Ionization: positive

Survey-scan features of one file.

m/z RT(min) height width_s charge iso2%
535.505 15.61 3.5e1 7 - -
492.452 15.61 3.4e1 15 - -
639.662 15.61 2.4e1 3 - -
245.882 15.61 1.5e1 6 - -
167.983 15.61 1.1e1 9 - -
630.591 15.62 6.4e1 19 - -
186.976 15.62 4.2e1 13 - -
633.599 15.62 3.8e1 6 - -
714.676 15.62 2.5e1 4 - -
745.700 15.62 1.5e1 3 - -
526.527 15.63 7.2e1 17 1 -
644.609 15.63 5.6e1 7 - -
628.573 15.63 5.3e1 28 1 -
595.591 15.63 5.1e1 4 - -
603.566 15.63 4.7e1 5 - -
555.563 15.63 4.1e1 23 - -
570.491 15.63 3.1e1 12 - -
497.484 15.63 2.7e1 6 - -
698.650 15.63 2.4e1 3 - -
265.965 15.63 1.7e1 7 - -
136.020 15.63 1.3e1 5 - -
596.603 15.64 7.1e1 7 - -
140.992 15.64 6.3e1 14 - -
520.485 15.64 5.9e1 5 - -
539.536 15.64 5.2e1 9 - -
688.667 15.64 4.6e1 11 - -
243.880 15.64 2.9e1 8 - -
383.269 15.64 1.6e1 4 - -
532.484 15.64 4.7e1 3 - -
494.458 15.64 4.7e1 4 - -
649.641 15.64 4.3e1 2 - -
541.541 15.64 3.5e1 5 - -
511.498 15.64 2.5e1 5 - -
486.502 15.64 1.7e1 5 - -
567.565 15.65 6.0e1 15 - -
605.566 15.65 4.9e1 4 - -
609.598 15.65 4.6e1 4 - -
575.521 15.65 4.2e1 6 - -
684.640 15.65 2.9e1 9 - -
493.463 15.65 1.2e1 4 - -
614.564 15.66 5.6e1 6 - -
572.519 15.66 3.8e1 11 - -
509.484 15.66 2.9e1 4 - -
114.013 15.66 2.0e1 8 - -
440.418 15.66 1.2e1 4 - -
660.641 15.67 5.5e1 6 - -
647.613 15.67 3.8e1 4 - -
712.656 15.67 2.0e1 8 - -
667.669 15.67 1.9e1 4 - -
427.298 15.67 1.9e1 4 - -
493.449 15.67 1.8e1 4 - -
727.683 15.67 1.6e1 6 - -
476.402 15.67 1.3e1 5 - -
144.980 15.68 6.6e1 10 - -
577.540 15.68 5.2e1 7 - -
678.678 15.68 5.0e1 9 - -
589.549 15.68 4.7e1 8 - -
673.643 15.68 2.9e1 9 - -
671.624 15.68 2.0e1 3 - -
602.551 15.69 7.1e1 7 - -
648.631 15.69 7.1e1 15 - -
141.979 15.69 5.5e1 4 - -
226.952 15.69 4.6e1 3 - -
665.666 15.69 3.8e1 13 - -
631.586 15.69 3.7e1 11 - -
539.521 15.69 5.3e1 3 - -
690.677 15.69 4.6e1 19 - -
700.659 15.69 4.1e1 5 - -
645.602 15.69 3.1e1 9 - -
657.605 15.69 2.7e1 8 - -
626.540 15.69 2.6e1 5 - -
742.708 15.69 2.5e1 5 - -
129.988 15.69 1.4e1 6 - -
658.612 15.70 5.4e1 5 - -
676.676 15.70 5.1e1 10 - -
621.608 15.70 5.0e1 5 - -
694.681 15.70 3.7e1 6 - -
686.646 15.70 3.7e1 7 - -
523.492 15.70 3.5e1 6 - -
583.582 15.70 3.4e1 3 - -
684.628 15.70 3.3e1 5 - -
551.527 15.71 5.5e1 4 - -
532.477 15.71 4.9e1 9 - -
482.467 15.71 4.1e1 3 - -
611.628 15.71 2.5e1 4 - -
521.490 15.71 2.4e1 5 - -
585.511 15.71 2.0e1 4 - -
610.614 15.72 7.3e1 13 - -
614.554 15.72 5.4e1 4 - -
498.490 15.72 4.8e1 4 - -
718.695 15.72 3.5e1 5 - -
615.546 15.72 2.6e1 4 - -
559.478 15.72 2.5e1 4 - -
624.628 15.73 6.7e1 8 - -
607.590 15.73 5.5e1 8 - -
537.511 15.73 4.8e1 4 - -
656.613 15.73 4.3e1 10 - -
223.986 15.73 2.7e1 10 - -
138.979 15.73 2.2e1 3 - -
744.722 15.73 1.9e1 4 - -
705.692 15.73 1.9e1 4 - -
650.650 15.74 7.2e1 8 - -
642.590 15.74 4.8e1 12 - -
558.496 15.74 4.2e1 10 - -
484.471 15.74 3.8e1 5 - -
692.683 15.74 3.5e1 4 - -
466.430 15.74 2.4e1 7 - -
471.333 15.74 2.3e1 5 - -
672.636 15.75 4.6e1 10 - -
535.492 15.75 3.4e1 6 - -
516.449 15.75 2.2e1 9 - -
485.485 15.75 1.8e1 6 - -
662.658 15.75 6.2e1 3 1 -
595.590 15.75 5.0e1 9 - -
591.554 15.75 4.6e1 5 - -
702.680 15.75 4.5e1 7 - -
145.955 15.75 3.7e1 4 - -
527.530 15.75 3.2e1 3 - -
158.960 15.75 3.0e1 8 - -
625.641 15.75 3.0e1 9 - -
713.647 15.75 1.9e1 4 - -
101.006 15.75 1.6e1 14 - -
443.333 15.75 1.6e1 11 - -
549.517 15.76 4.5e1 8 - -
651.645 15.76 3.7e1 11 - -
684.637 15.76 3.5e1 6 - -
522.493 15.77 7.5e1 6 - -
674.641 15.77 5.3e1 5 - -
129.986 15.77 1.8e1 4 - -
581.576 15.78 5.6e1 10 - -
494.459 15.78 4.9e1 7 - -
589.546 15.78 4.7e1 9 - -
647.621 15.78 4.2e1 10 - -
670.619 15.78 4.0e1 5 - -
583.599 15.78 3.3e1 5 - -
514.537 15.78 2.8e1 5 - -
740.696 15.78 2.1e1 7 - -
478.428 15.78 1.7e1 7 - -
407.335 15.79 6.8e1 4 - -
664.670 15.79 5.7e1 8 - -
572.511 15.79 4.3e1 5 - -
617.576 15.79 3.8e1 5 - -
339.345 15.79 2.9e1 8 - -
456.456 15.79 1.5e1 4 - -
369.280 15.79 1.3e1 4 - -
565.545 15.80 6.0e1 32 - -
520.482 15.80 5.9e1 4 - -
644.592 15.80 5.8e1 5 - -
539.537 15.80 4.9e1 4 - -
537.521 15.80 4.8e1 14 - -
570.580 15.80 4.1e1 4 - -
686.645 15.80 3.4e1 4 - -
507.467 15.80 1.9e1 7 - -
738.659 15.80 1.3e1 3 - -
644.602 15.80 6.1e1 6 - -
605.578 15.80 5.3e1 10 - -
635.630 15.80 5.0e1 16 - -
649.634 15.80 4.4e1 8 - -
182.964 15.80 3.0e1 9 - -
676.673 15.81 5.2e1 3 - -
528.543 15.81 4.4e1 4 - -
679.683 15.81 3.3e1 4 - -
485.343 15.81 3.1e1 6 - -
395.221 15.81 2.7e1 4 - -
492.461 15.81 2.6e1 6 - -
746.750 15.81 1.8e1 6 - -
683.604 15.81 1.5e1 6 - -
469.460 15.81 1.4e1 9 - -
397.214 15.82 1.5e1 3 - -
713.682 15.82 1.4e1 6 - -
662.643 15.83 6.9e1 14 - -
674.652 15.83 5.7e1 28 - -
482.465 15.83 3.8e1 5 1 -
575.527 15.83 3.7e1 3 - -
518.468 15.83 3.5e1 8 1 -
689.662 15.83 2.7e1 6 - -
705.690 15.83 2.5e1 7 - -
114.012 15.83 1.3e1 3 - -
635.617 15.84 4.6e1 7 - -
621.617 15.84 4.4e1 5 - -
529.371 15.84 3.3e1 4 - -
696.643 15.84 3.1e1 8 - -
456.443 15.84 1.7e1 5 - -
105.956 15.84 1.1e1 7 - -
512.515 15.85 6.7e1 6 - -
646.618 15.85 6.6e1 14 - -
607.584 15.85 6.3e1 11 - -
509.481 15.85 2.8e1 10 - -
693.711 15.85 2.1e1 3 - -
252.872 15.85 1.2e1 5 - -
581.580 15.86 5.7e1 3 - -
539.529 15.86 5.2e1 6 - -
633.606 15.86 4.5e1 4 - -
586.521 15.86 4.4e1 6 1 -
687.646 15.86 2.6e1 7 - -
533.481 15.86 2.6e1 4 - -
110.017 15.86 2.2e1 23 - -
603.554 15.86 3.8e1 6 - -
143.066 15.86 2.9e1 14 - -
627.676 15.86 1.4e1 3 - -
528.420 15.86 1.1e1 2 - -
583.590 15.87 5.0e1 4 - -
523.494 15.87 4.2e1 10 - -
485.334 15.87 3.8e1 4 - -
549.506 15.87 3.8e1 8 - -
717.690 15.87 2.4e1 6 - -
362.920 15.87 1.6e1 5 - -
667.573 15.87 1.5e1 5 - -
731.718 15.87 1.2e1 4 - -
593.571 15.88 6.6e1 13 - -
498.502 15.88 4.7e1 10 - -
639.656 15.88 4.1e1 6 - -
483.460 15.88 1.9e1 12 - -
630.588 15.89 7.4e1 12 - -
534.500 15.89 7.2e1 6 - -
560.501 15.89 6.3e1 4 - -
678.673 15.89 5.7e1 10 - -
652.659 15.89 4.8e1 7 - -
686.651 15.89 4.5e1 14 - -
542.552 15.89 4.1e1 5 - -
511.498 15.89 3.1e1 5 - -
729.683 15.89 2.1e1 4 - -
715.683 15.89 1.9e1 8 - -
617.570 15.90 4.6e1 5 - -
140.994 15.90 3.8e1 17 - -
726.700 15.90 2.2e1 4 - -
754.716 15.90 1.7e1 6 - -
623.618 15.91 5.8e1 4 - -
555.560 15.91 4.4e1 11 - -
659.617 15.91 4.4e1 7 - -
413.269 15.91 3.9e1 3 - -
684.636 15.91 3.2e1 4 - -
732.716 15.91 2.8e1 6 - -
726.669 15.91 2.7e1 7 - -
691.679 15.91 2.6e1 3 - -
265.963 15.91 2.2e1 5 - -
559.493 15.91 2.1e1 6 - -
544.471 15.91 2.1e1 4 - -
485.483 15.91 1.4e1 6 - -
660.631 15.91 7.1e1 19 1 -
143.960 15.91 6.8e1 21 - -
596.607 15.91 6.7e1 6 1 -
674.651 15.91 5.6e1 5 - -
595.592 15.91 5.1e1 6 - -
569.572 15.91 4.6e1 7 - -
603.562 15.91 4.4e1 6 - -
511.508 15.91 2.9e1 2 - -
743.712 15.91 1.4e1 5 - -
579.555 15.92 5.6e1 6 - -
583.585 15.92 4.3e1 5 - -
702.674 15.92 4.1e1 7 - -
494.472 15.92 3.7e1 3 - -
553.546 15.93 6.4e1 14 - -
338.343 15.93 5.0e1 4 - -
631.576 15.93 4.4e1 5 - -
601.535 15.93 3.7e1 10 - -
657.609 15.93 3.1e1 6 - -
662.651 15.94 7.3e1 18 1 -
498.496 15.94 4.5e1 4 - -
441.314 15.94 4.1e1 12 - -
514.514 15.94 2.5e1 5 - -
401.298 15.94 1.1e1 7 - -
526.525 15.95 7.2e1 7 - -
628.564 15.95 5.5e1 9 - -
609.612 15.95 5.4e1 6 - -
383.303 15.95 4.2e1 8 - -
615.561 15.95 4.1e1 5 - -
643.590 15.95 3.2e1 10 - -
518.459 15.95 3.2e1 11 - -
738.703 15.95 2.6e1 4 - -
533.471 15.95 2.6e1 5 - -
479.435 15.95 1.3e1 6 - -
591.560 15.96 6.4e1 18 - -
520.483 15.96 5.9e1 6 - -
666.671 15.96 5.6e1 5 - -
572.509 15.96 5.1e1 9 - -
647.612 15.96 4.9e1 8 - -
547.495 15.96 2.9e1 4 - -
466.420 15.96 2.7e1 3 - -
141.981 15.96 2.4e1 3 - -
103.954 15.96 2.3e1 5 - -
770.659 15.96 1.5e1 8 - -
553.540 15.97 6.2e1 5 - -
607.597 15.97 5.4e1 5 - -
569.578 15.97 4.5e1 8 - -
704.685 15.97 4.5e1 8 - -
651.647 15.97 4.4e1 6 - -
598.612 15.97 4.1e1 5 - -
670.611 15.97 3.9e1 5 - -
509.473 15.97 2.8e1 4 - -
534.491 15.97 6.5e1 6 - -
652.645 15.97 5.6e1 8 - -
672.626 15.97 4.8e1 5 - -
539.520 15.97 4.8e1 7 - -
617.581 15.97 4.4e1 3 - -
679.685 15.97 2.9e1 4 - -
223.992 15.97 1.6e1 5 - -
144.981 15.98 7.5e1 22 - -
496.489 15.98 4.8e1 11 - -
506.471 15.98 3.6e1 8 - -
530.470 15.98 2.3e1 5 - -
452.414 15.98 1.8e1 4 - -
758.734 15.98 1.5e1 5 - -
619.599 15.99 5.0e1 8 - -
494.462 15.99 3.9e1 4 - -
558.492 15.99 3.5e1 4 - -
593.575 16.00 7.2e1 17 - -
671.615 16.00 3.4e1 5 - -
705.674 16.00 3.0e1 5 - -
687.664 16.00 2.6e1 6 - -
685.643 16.00 1.9e1 3 - -
740.697 16.00 1.8e1 8 - -
560.517 16.01 6.4e1 10 1 -
714.682 16.01 3.2e1 8 - -
129.986 16.01 1.8e1 4 - -
457.303 16.01 1.5e1 5 - -
581.579 16.02 6.0e1 6 - -
688.661 16.02 5.4e1 20 - -
586.530 16.02 5.1e1 16 - -
625.630 16.02 4.1e1 7 - -
643.581 16.02 3.7e1 5 - -
587.531 16.02 3.6e1 6 - -
572.518 16.02 3.6e1 6 - -
573.498 16.02 3.3e1 4 - -
708.724 16.02 3.0e1 5 - -
407.330 16.02 2.8e1 5 - -
466.434 16.02 2.6e1 5 - -
735.747 16.02 1.8e1 6 - -
102.089 16.02 1.7e1 6 - -
676.664 16.02 6.0e1 14 - -
525.509 16.02 4.0e1 4 - -
730.709 16.02 2.2e1 4 - -
498.886 16.02 2.0e1 5 - -
551.526 16.03 5.4e1 12 - -
642.590 16.03 5.3e1 12 - -
494.466 16.03 3.9e1 6 - -
527.527 16.03 3.7e1 8 - -
691.679 16.03 3.3e1 6 - -
626.653 16.03 3.0e1 10 - -
699.658 16.03 2.1e1 8 - -
490.436 16.03 1.7e1 7 - -
595.592 16.04 6.0e1 6 - -
614.561 16.04 5.7e1 3 - -
537.513 16.04 4.9e1 7 - -
184.981 16.04 4.5e1 5 - -
265.964 16.04 4.0e1 6 - -
541.542 16.04 4.0e1 7 - -
653.668 16.04 3.5e1 3 - -
497.488 16.04 2.7e1 7 - -
634.864 16.04 2.1e1 6 - -
449.363 16.04 1.6e1 4 - -
574.528 16.05 7.0e1 8 - -
534.499 16.05 6.3e1 9 - -
589.533 16.05 6.3e1 7 - -
563.521 16.05 5.0e1 3 - -
397.290 16.05 4.8e1 6 - -
626.641 16.05 2.9e1 4 - -
627.532 16.05 2.3e1 6 - -
683.621 16.05 2.3e1 5 - -
658.626 16.06 5.8e1 5 - -
690.681 16.06 5.6e1 18 - -
577.547 16.06 5.6e1 14 - -
673.633 16.06 3.5e1 5 - -
547.491 16.06 3.2e1 7 - -
566.868 16.06 2.3e1 4 - -
384.339 16.06 2.0e1 6 - -
458.467 16.06 1.9e1 3 - -
557.473 16.06 1.4e1 4 - -
539.529 16.07 6.1e1 5 - -
678.689 16.07 6.1e1 2 - -
704.691 16.07 4.9e1 8 - -
598.502 16.07 2.7e1 5 - -
456.453 16.07 1.3e1 4 - -
609.601 16.08 6.6e1 18 - -
577.536 16.08 5.5e1 6 - -
600.539 16.08 5.4e1 7 - -
572.507 16.08 4.8e1 3 - -
720.712 16.08 3.3e1 9 - -
731.706 16.08 2.4e1 6 - -
186.975 16.08 2.0e1 7 - -
112.514 16.08 2.0e1 7 - -
664.656 16.08 7.1e1 44 - -
619.589 16.08 6.1e1 33 - -
579.569 16.08 5.9e1 7 - -
560.505 16.08 5.5e1 4 - -
553.541 16.08 4.7e1 6 - -
555.571 16.08 4.3e1 4 - -
629.573 16.08 4.3e1 8 - -
573.504 16.08 3.2e1 9 - -
182.963 16.08 2.7e1 8 - -
223.988 16.08 1.5e1 5 - -
595.583 16.09 5.6e1 4 - -
520.479 16.09 5.2e1 14 - -
659.622 16.09 3.7e1 14 - -
528.550 16.09 3.0e1 5 - -
533.474 16.09 2.5e1 6 - -
745.716 16.09 2.0e1 3 - -
369.287 16.09 1.3e1 7 - -
652.653 16.10 6.2e1 5 - -
575.512 16.10 4.5e1 3 - -
